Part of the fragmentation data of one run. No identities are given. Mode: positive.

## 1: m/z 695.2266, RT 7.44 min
m/z;RA
104.9564;19
172.9553;10
176.0404;12
184.8643;17
186.9708;31
214.9454;18
228.9624;27
266.8723;10
268.9811;21
269.9883;11
342.2148;15
366.8091;21
380.2447;16
409.2610;13
435.2768;13
438.2805;16
447.2933;13
496.3246;11
525.3496;24
554.3691;14
612.4102;16
680.7141;12
692.1354;53
692.4529;10
692.8769;20
693.1386;37
693.4645;16
695.2242;1000

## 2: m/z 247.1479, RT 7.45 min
m/z;RA
80.9081;68
83.0210;87
104.9599;48
107.0244;61
124.0538;1000
125.0598;47
148.0584;247
165.0869;80
166.9796;70
184.8618;163
189.0890;42

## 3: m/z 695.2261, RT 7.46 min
m/z;RA
104.9554;19
176.0397;21
186.9715;61
228.9632;24
244.9372;11
254.9641;12
268.9833;28
396.9171;12
416.2587;12
435.2838;13
438.2803;29
467.3026;25
467.8139;22
473.9756;14
496.3242;19
496.8218;24
519.2639;20
525.3490;23
553.3554;14
554.3588;31
583.3937;32
612.4099;18
641.4269;15
661.4523;11
670.4611;11
692.1324;40
693.1347;38
695.2258;1000

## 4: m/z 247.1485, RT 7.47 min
m/z;RA
83.0203;41
107.0255;147
124.0541;1000
125.0565;38
148.0567;254
165.0871;57
184.8655;68

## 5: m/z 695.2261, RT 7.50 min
m/z;RA
104.9553;13
117.0576;13
186.9723;34
214.9460;21
228.9608;23
254.9652;19
268.9845;14
380.2360;19
389.2399;10
409.2586;16
438.2872;14
447.2871;19
467.3019;39
467.8072;11
474.3165;12
493.3237;15
496.3218;22
554.8760;21
612.4083;19
641.9332;11
670.4534;16
679.4651;21
691.9756;13
692.1379;27
692.4713;13
693.1295;13
693.4536;12
695.2246;1000

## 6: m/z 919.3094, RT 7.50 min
m/z;RA
117.0563;22
172.9514;30
186.9709;29
254.9639;23
268.9778;27
380.2339;27
389.2334;19
438.2859;35
438.7805;21
467.3043;40
496.3236;37
519.2546;20
525.3467;20
525.8517;19
554.3608;18
583.8917;28
612.9114;20
782.2835;31
782.7975;18
796.8063;18
870.8461;19
877.3550;26
898.3768;32
898.6329;62
898.8741;31
899.1295;23
899.3774;28
919.3096;1000

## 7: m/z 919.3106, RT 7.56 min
m/z;RA
157.0966;18
172.9534;19
186.9702;38
228.9632;19
254.9634;44
380.2461;18
467.8091;21
525.3476;22
553.3625;18
554.3593;17
583.3898;17
699.9916;21
728.4972;18
782.2970;19
782.5476;19
797.0573;17
811.0479;23
811.5545;20
852.5950;18
859.5995;17
871.0829;18
881.3608;24
881.8450;17
898.3797;18
898.6235;42
899.1249;21
899.3705;17
919.3076;1000

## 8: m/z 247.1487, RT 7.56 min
m/z;RA
104.9577;47
107.0243;111
124.0540;1000
125.0542;107
148.0589;331
149.0560;48
165.0857;62
166.9800;61
189.0881;50

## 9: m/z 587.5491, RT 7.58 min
m/z;RA
64.9353;7
104.9564;38
172.9553;15
184.8624;30
186.9697;25
188.9768;8
284.8026;8
514.4546;8
519.2583;102
520.2579;25
585.5317;13
587.5482;1000

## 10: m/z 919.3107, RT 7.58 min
m/z;RA
186.1008;18
186.9730;23
228.9641;22
254.9631;25
268.9843;29
438.2849;19
503.3376;21
525.3507;25
554.3742;24
583.3928;19
583.8943;22
612.9091;22
757.0076;22
782.2883;19
796.8099;18
797.0498;35
811.5513;23
812.0615;20
826.5673;20
844.3174;22
855.5737;18
873.5911;27
898.1417;27
898.3856;18
898.6253;24
898.8781;30
917.6347;25
919.3095;1000

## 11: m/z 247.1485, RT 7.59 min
m/z;RA
104.9584;57
107.0270;89
124.0544;1000
125.0561;108
148.0571;345
149.0578;72
165.0873;107
184.8633;135

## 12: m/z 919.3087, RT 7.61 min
m/z;RA
186.9726;34
254.9632;39
268.9828;19
409.2522;24
438.2748;21
467.3032;23
525.3495;19
583.3916;24
613.4186;19
758.5233;18
782.5396;32
796.5524;21
797.0510;25
797.2938;22
811.8080;24
871.0925;19
873.8572;18
874.3373;20
877.0992;20
877.8528;29
881.5964;23
898.1237;20
898.6240;37
898.8766;48
899.1193;26
899.3709;20
899.6321;22
919.3092;1000

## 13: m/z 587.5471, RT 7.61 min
m/z;RA
104.9561;49
123.0835;10
166.9785;11
172.9521;27
175.0106;14
176.0405;30
184.8647;39
185.8629;9
186.9724;42
214.9474;9
254.9634;11
266.8805;11
284.8026;13
514.4648;10
519.2574;124
520.2607;35
521.2446;11
585.4792;10
585.5479;12
587.5474;1000

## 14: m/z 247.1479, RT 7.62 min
m/z;RA
107.0257;102
108.0272;40
124.0548;1000
125.0576;41
148.0576;356
165.0832;51
184.8630;78

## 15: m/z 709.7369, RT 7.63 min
m/z;RA
104.9566;30
184.8638;26
186.9718;44
228.9631;43
266.8728;32
415.9274;31
467.8022;29
495.2623;36
525.3563;28
551.3248;65
552.3325;29
607.3937;87
608.3990;39
663.4533;77
664.4510;26
670.4584;30
694.9761;110
695.2239;234
695.4753;179
695.7292;85
695.9778;47
705.9877;27
706.2313;70
706.4815;123
706.6747;28
706.7308;62
706.9799;41
709.7359;1000

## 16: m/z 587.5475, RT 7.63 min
m/z;RA
64.9323;10
71.9381;10
90.9378;11
104.9552;54
132.9546;10
166.9815;21
172.9541;28
175.0083;11
176.0381;14
184.8639;22
186.9702;62
209.9220;13
226.8631;12
228.9620;12
254.9675;16
318.9073;9
497.2773;14
519.2578;131
520.2636;48
521.2654;10
565.9125;10
585.5309;12
587.5475;1000

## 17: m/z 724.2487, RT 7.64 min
m/z;RA
186.9707;34
228.9626;23
685.4384;1000
686.4412;428
687.4457;78
695.2257;23
703.4520;21
709.4788;31
709.7397;76
709.9885;64
710.2344;45
710.4867;21
720.4961;41
720.7454;98
720.9932;99
721.2437;101
721.4037;20
721.4932;49
721.7487;29
724.2477;192

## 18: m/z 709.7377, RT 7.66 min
m/z;RA
176.0413;42
228.9648;47
254.9640;23
268.9847;25
378.9608;27
435.2761;23
437.2721;26
438.2776;25
495.2588;22
496.3322;31
551.3301;61
554.3705;23
582.3760;21
583.8951;27
607.3914;120
608.3998;51
663.4521;125
664.4554;65
694.9758;143
695.2277;193
695.4757;192
695.7305;110
695.9791;35
706.2324;102
706.4853;64
706.7277;86
706.9838;38
709.7380;1000

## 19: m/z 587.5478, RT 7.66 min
m/z;RA
90.9367;11
104.9558;56
172.9559;18
172.9906;17
184.8627;45
186.9711;73
205.0211;12
254.9626;11
268.9802;18
519.2575;128
520.2610;51
585.5275;14
587.5477;1000

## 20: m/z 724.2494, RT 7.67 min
m/z;RA
685.4385;1000
686.4431;403
687.4415;80
709.4852;59
709.7372;77
709.9893;77
710.2448;34
720.7423;124
720.9968;129
721.2479;71
721.4930;56
724.2473;175

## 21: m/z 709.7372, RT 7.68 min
m/z;RA
104.9554;40
186.9716;35
228.9619;44
380.2391;30
438.2823;28
447.2886;30
467.2997;26
495.2619;27
496.8221;33
551.3273;99
552.3333;42
583.3892;42
607.3873;92
608.3941;50
629.3727;25
663.4542;119
664.4728;30
694.9720;125
695.2268;271
695.4761;151
695.7264;57
695.9802;46
705.9841;32
706.2357;92
706.4799;109
706.7418;59
706.9748;29
709.7386;1000

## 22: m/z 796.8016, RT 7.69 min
m/z;RA
228.9626;44
409.2546;38
473.9787;35
513.0056;39
612.4065;44
647.3613;55
709.7388;51
754.0121;41
757.2722;56
757.5112;53
779.0246;83
779.2872;68
779.5315;82
779.7896;53
781.9432;41
782.0399;338
782.2913;410
782.5414;451
782.7920;325
783.0400;161
793.0509;112
793.2987;225
793.5439;452
793.7991;336
794.0503;238
794.2988;121
794.5483;94
796.7997;1000

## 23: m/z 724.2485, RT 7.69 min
m/z;RA
228.9648;20
647.3651;27
685.4380;1000
686.4420;400
687.4460;84
709.4872;60
709.7359;80
709.9846;51
710.2375;30
710.4854;25
720.4885;36
720.7430;110
720.9951;119
721.2444;73
721.4958;43
724.2479;145

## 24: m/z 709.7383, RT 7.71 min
m/z;RA
104.9586;30
228.9647;25
268.9826;34
396.9196;25
409.2540;27
415.9289;24
495.2653;43
496.3301;24
525.3502;30
551.3247;99
552.3275;29
583.3837;39
607.3899;79
608.3936;36
629.3757;46
647.3615;37
663.4540;94
664.4527;32
694.9739;129
695.2224;216
695.4739;159
695.7292;127
695.9766;76
706.2387;62
706.4831;67
706.7418;35
706.9836;26
709.7366;1000

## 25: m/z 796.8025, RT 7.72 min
m/z;RA
473.9807;42
647.3625;144
648.3592;41
754.0153;41
757.0167;64
757.5134;58
758.0162;53
779.0324;53
779.2726;51
779.5314;70
779.7783;49
780.0345;40
781.5480;43
782.0403;342
782.2893;470
782.5427;525
782.7927;336
783.0483;174
783.2974;72
793.0430;175
793.2934;332
793.5465;421
793.7997;335
794.0474;233
794.3017;105
794.5438;107
794.7950;61
796.8011;1000

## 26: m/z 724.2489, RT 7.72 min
m/z;RA
647.3660;29
685.4362;1000
686.4412;337
687.4482;87
709.4819;46
709.7371;84
709.9876;48
710.2336;43
710.4825;22
720.7399;77
720.9931;120
721.2464;90
721.4904;48
724.2446;161

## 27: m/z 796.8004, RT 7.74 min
m/z;RA
228.9630;33
467.2957;30
647.3669;75
648.3651;38
695.2279;32
757.2701;65
757.5186;67
757.7649;32
779.0288;52
779.2791;48
779.5321;75
779.7751;36
782.0381;219
782.2896;397
782.5406;409
782.7951;244
783.0366;109
783.2978;64
792.9494;44
793.0498;103
793.1352;55
793.3008;217
793.5430;331
793.7960;273
794.0412;162
794.2931;116
794.5401;51
796.8002;1000

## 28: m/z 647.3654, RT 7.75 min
m/z;RA
104.9554;48
172.9524;18
175.0052;17
176.0383;13
184.8645;37
186.9701;39
196.9771;11
228.9635;14
252.8545;14
254.9654;17
266.8765;17
268.9786;41
284.8022;14
563.2985;12
608.4161;66
609.4152;40
645.5471;11
647.3653;1000

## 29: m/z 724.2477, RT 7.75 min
m/z;RA
647.3628;29
685.4362;1000
686.4401;330
687.4444;74
706.2346;21
709.4857;79
709.7354;85
709.9844;37
710.2360;33
720.4943;34
720.7411;146
720.9943;123
721.2451;96
721.4946;69
721.7386;25
724.2463;170

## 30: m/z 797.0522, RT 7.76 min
m/z;RA
415.9281;35
438.2778;34
583.3950;34
647.3632;127
648.3669;36
757.2754;45
757.5175;52
757.7785;41
779.0304;53
779.2865;74
779.5304;96
779.7927;54
782.0400;292
782.2905;546
782.5424;460
782.7930;341
783.0418;180
783.2938;60
793.0449;37
793.2976;234
793.5461;450
793.7963;302
794.0449;242
794.3006;127
794.5354;73
795.2832;43
795.5323;55
797.0504;1000

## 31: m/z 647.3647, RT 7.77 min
m/z;RA
104.9556;45
166.9794;14
172.9515;30
176.0418;35
184.8633;69
186.9690;35
228.9624;21
254.9668;23
262.8481;14
266.8732;33
268.9798;40
284.8428;13
302.8453;18
336.9806;12
608.4191;77
609.4208;26
645.5458;12
647.3654;1000

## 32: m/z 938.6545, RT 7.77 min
m/z;RA
104.9566;60
186.9720;112
228.9609;51
268.9867;64
409.2543;50
467.3011;77
496.3232;82
612.4083;63
796.8077;61
811.8137;59
833.5826;60
874.3399;50
877.3611;78
895.8561;88
898.1122;85
898.3757;116
898.6277;117
898.8751;120
899.1310;49
899.3719;59
899.6225;65
918.9753;384
919.3080;518
919.6404;341
919.9788;189
920.3130;106
920.6438;87
938.6571;1000

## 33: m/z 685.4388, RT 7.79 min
m/z;RA
104.9553;8
172.9521;6
176.0375;7
186.9722;22
254.9653;7
268.9835;5
519.2596;43
520.2600;11
647.3665;42
648.3646;13
685.4390;1000

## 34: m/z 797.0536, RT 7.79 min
m/z;RA
268.9813;41
554.3788;44
647.3692;58
709.7448;44
709.9886;46
757.0174;65
757.2668;54
757.5244;61
779.0298;94
779.2833;65
779.5345;73
779.7864;45
782.0400;337
782.2932;503
782.5427;403
782.7921;342
783.0456;164
783.3003;43
793.0421;41
793.1433;40
793.2980;193
793.5472;319
793.7964;243
794.0502;162
794.2947;140
794.5369;54
795.5307;42
797.0532;1000

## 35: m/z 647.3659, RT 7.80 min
m/z;RA
104.9567;134
132.9555;37
162.9726;44
172.9533;50
176.0390;41
184.8650;98
186.9714;155
214.9488;38
228.9640;53
254.9683;44
266.8751;38
268.9835;37
284.8005;47
608.4207;378
609.4249;143
644.4498;36
645.5531;72
647.3654;1000

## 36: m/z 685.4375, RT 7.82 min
m/z;RA
104.9557;12
186.9696;11
254.9646;5
268.9807;7
519.2589;43
520.2616;12
647.3627;18
685.4371;1000

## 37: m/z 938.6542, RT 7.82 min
m/z;RA
186.9734;34
268.9843;37
380.7353;31
467.3045;37
554.3657;39
554.8683;60
782.2913;57
782.5350;38
796.8100;37
892.3557;37
896.0856;37
898.1192;57
898.3777;139
898.6193;89
898.8770;144
899.1252;90
899.3776;38
899.6372;33
899.8757;44
914.6207;37
918.9752;508
919.3079;387
919.6469;258
919.9765;190
920.3039;75
934.6467;75
936.3948;42
938.6574;1000

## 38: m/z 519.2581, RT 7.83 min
m/z;RA
104.9557;106
123.0853;31
166.9803;24
176.0414;29
184.8656;93
186.9705;75
268.9824;19
371.1510;15
378.3242;29
438.1897;16
444.3763;72
446.4031;16
517.3713;35
517.4662;45
519.2577;1000

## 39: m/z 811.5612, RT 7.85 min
m/z;RA
767.7783;84
768.0357;125
768.2800;115
768.5309;112
771.5365;78
771.7814;95
782.0376;111
782.2868;152
782.5454;83
790.5400;77
793.2995;194
793.5419;173
793.7966;129
794.0496;82
796.5490;310
796.8041;363
797.0514;316
797.3036;251
797.5483;191
807.5518;85
807.8057;438
808.0570;519
808.3084;381
808.5579;221
808.8126;90
809.0739;69
809.3455;84
811.5632;1000

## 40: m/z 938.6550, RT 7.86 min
m/z;RA
254.9649;51
438.2810;46
467.3017;40
554.3736;52
670.9602;33
782.5397;36
796.5497;38
811.5616;35
892.8534;35
896.1182;35
896.3751;36
896.8522;38
897.8456;33
898.1227;123
898.3779;68
898.6255;135
898.8776;76
899.1256;44
918.9769;205
919.3088;478
919.6474;259
919.9741;117
920.3175;110
920.6254;38
920.9789;34
935.8813;40
936.1186;76
938.6548;1000

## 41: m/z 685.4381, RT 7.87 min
m/z;RA
104.9557;13
184.8631;8
186.9708;14
254.9621;5
268.9785;5
519.2591;40
520.2692;8
608.4296;7
647.3661;11
683.3522;6
685.4374;1000

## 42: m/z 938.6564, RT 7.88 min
m/z;RA
186.1005;50
228.9600;55
268.9810;36
438.2834;35
496.3341;34
554.3586;50
583.8927;46
612.4104;39
641.9243;35
661.7333;35
782.5381;35
796.8024;34
797.0471;29
811.8057;36
812.0596;50
855.5818;38
860.3359;29
898.1153;95
898.3732;62
898.6248;72
898.8848;93
918.9771;204
919.3143;333
919.6454;226
919.9799;113
920.3153;69
936.1404;32
938.6534;1000

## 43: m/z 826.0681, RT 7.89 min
m/z;RA
768.0294;71
779.0287;79
779.5235;114
782.0425;583
782.2922;1000
782.5389;982
782.7932;625
783.0432;245
783.2967;112
793.5496;85
796.5378;79
796.8075;97
807.5576;167
807.8052;183
808.0626;182
808.3064;118
811.0613;134
811.3116;304
811.5616;287
811.8148;149
812.0604;126
822.3199;191
822.5635;255
822.8190;209
823.0686;124
823.3126;76
823.5460;77
826.0721;500

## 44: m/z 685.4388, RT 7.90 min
m/z;RA
104.9560;7
184.8650;7
186.9689;14
254.9638;8
268.9842;7
519.2586;35
520.2599;18
647.3622;9
685.4382;1000

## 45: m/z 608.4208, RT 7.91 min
m/z;RA
64.9348;34
90.9376;25
104.9550;110
166.9800;37
177.0399;25
184.8657;43
186.9693;73
228.9606;51
254.9654;24
268.9817;58
585.5317;31
605.3746;24
605.4190;35
608.4218;1000

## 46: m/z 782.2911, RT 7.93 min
m/z;RA
104.9566;15
396.9188;16
416.2617;20
438.2831;20
467.3033;19
493.6630;20
496.3251;23
525.3478;17
554.3685;21
612.4164;25
641.9354;17
709.7443;14
720.7486;21
720.9940;18
735.5087;16
768.0234;26
768.2782;21
768.5300;20
779.0313;98
779.2861;176
779.5333;114
779.7853;77
779.9229;20
780.0331;53
780.1239;25
780.2928;28
780.5182;39
782.2915;1000

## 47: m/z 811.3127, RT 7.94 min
m/z;RA
767.7722;92
768.0299;117
768.2736;127
768.5291;117
771.5294;90
771.7789;109
782.5388;122
790.2930;82
790.5430;104
793.0483;108
793.2976;202
793.5455;191
793.7961;123
794.0438;105
796.5464;270
796.8023;544
797.0518;376
797.3043;386
797.5560;149
797.7982;114
807.5557;290
807.8082;377
808.0572;576
808.3084;398
808.5565;191
808.8136;148
809.0469;82
811.3117;1000

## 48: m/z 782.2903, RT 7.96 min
m/z;RA
228.9617;19
268.9813;20
380.2354;16
416.2675;18
525.3481;21
532.0144;19
583.3861;18
699.4818;32
720.4927;17
723.9904;16
724.2350;16
724.4961;28
735.2518;18
742.9971;20
767.5258;23
767.7774;22
768.0258;30
768.2752;35
768.5276;21
779.0276;65
779.2817;144
779.5295;145
779.7213;18
779.7861;63
780.0258;64
780.1270;26
780.2825;23
782.2891;1000

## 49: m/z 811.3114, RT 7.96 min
m/z;RA
768.0232;100
768.2773;133
768.5255;142
768.7828;121
771.7733;150
772.0296;111
772.2762;98
782.0392;140
782.2870;147
782.5417;118
790.5425;146
790.7897;98
793.0406;106
793.2966;179
793.5365;183
793.7939;137
794.0436;99
796.5475;328
796.7996;483
797.0537;485
797.3013;290
807.5512;363
807.8084;562
808.0541;593
808.3054;444
808.5583;229
808.8104;118
811.3102;1000

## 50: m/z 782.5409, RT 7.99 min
m/z;RA
186.9701;16
467.3015;16
473.9751;17
512.6698;16
554.3700;16
612.4096;21
641.4335;21
641.9304;19
670.4519;16
670.9550;22
695.7256;16
721.2479;15
724.2404;24
735.5092;15
767.7741;25
768.0337;37
768.2720;46
768.5237;31
779.0306;85
779.2831;123
779.5324;138
779.7841;75
779.9225;26
780.0375;50
780.2852;33
780.5285;16
780.7595;16
782.5402;1000

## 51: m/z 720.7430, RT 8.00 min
m/z;RA
104.9565;32
172.9538;47
176.0406;38
186.1000;36
186.9703;31
187.9758;38
228.9614;45
254.9620;46
268.9789;29
371.2290;34
397.2704;38
416.2687;29
438.7819;28
447.2891;31
496.3210;45
525.3499;52
559.5079;36
583.3871;58
612.4091;34
612.9151;40
670.9486;28
685.4363;1000
686.4304;52
709.4857;73
709.7385;66
718.0838;37
719.0674;40
720.7393;395

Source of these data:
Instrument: impact HD
Preparation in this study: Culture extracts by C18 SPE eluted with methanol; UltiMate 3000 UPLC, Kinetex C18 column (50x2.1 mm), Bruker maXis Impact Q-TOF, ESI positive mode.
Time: 96 h
Material: bacterial culture extract
Run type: medium control
Medium: Nutrient Broth
Project: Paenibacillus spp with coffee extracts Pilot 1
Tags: Paenibacillus, Coffee
Accession: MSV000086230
